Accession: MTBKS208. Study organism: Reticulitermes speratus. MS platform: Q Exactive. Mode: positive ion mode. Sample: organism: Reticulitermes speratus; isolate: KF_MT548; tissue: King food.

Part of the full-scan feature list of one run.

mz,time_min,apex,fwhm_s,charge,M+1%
544.3401,10.62,6.6e4,9,-,-
324.2899,10.62,5.2e4,9,-,-
346.0320,10.62,2.2e4,64,-,-
446.2913,10.68,2.6e4,59,-,-
520.3385,10.71,1.0e5,14,1,33
326.9202,10.71,7.4e4,10,-,-
371.8505,10.71,7.0e4,8,-,-
458.8733,10.71,5.7e4,8,-,-
305.8988,10.71,4.6e4,12,-,-
315.9961,10.71,3.6e4,18,-,-
420.8966,10.71,2.4e4,16,-,-
417.8470,10.71,2.4e4,17,-,-
298.8781,10.71,2.3e4,90,-,-
423.8470,10.71,2.2e4,14,-,-
304.1835,10.75,3.7e4,19,-,-
515.7400,10.75,2.1e4,29,-,-
308.2940,10.78,6.2e4,10,-,-
304.2925,10.78,4.3e4,18,-,-
489.2274,10.85,1.1e5,10,-,-
349.9472,10.85,3.3e4,18,-,-
369.9284,10.85,3.0e4,18,-,-
333.9620,10.85,2.6e4,18,-,-
472.8050,10.85,2.5e4,31,-,-
402.8210,10.88,3.6e4,26,-,-
316.2845,10.88,2.5e4,157,-,-
296.9650,10.88,2.2e4,18,-,-
287.2083,10.92,3.8e4,23,-,-
318.1915,10.92,2.3e4,69,-,-
298.2457,10.94,2.7e4,12,-,-
279.2318,10.97,6.1e4,10,-,-
304.2819,10.97,2.9e4,19,-,-
372.3474,10.99,1.1e5,9,1,25
324.2898,11.02,9.2e4,17,1,27
304.1907,11.02,8.6e4,52,1,19
527.8596,11.02,2.3e4,17,-,-
287.1677,11.02,2.3e4,20,-,-
304.3027,11.07,7.8e4,28,-,-
502.2932,11.07,5.2e4,8,-,-
468.3045,11.07,3.3e4,13,-,-
349.9972,11.10,3.0e4,13,-,-
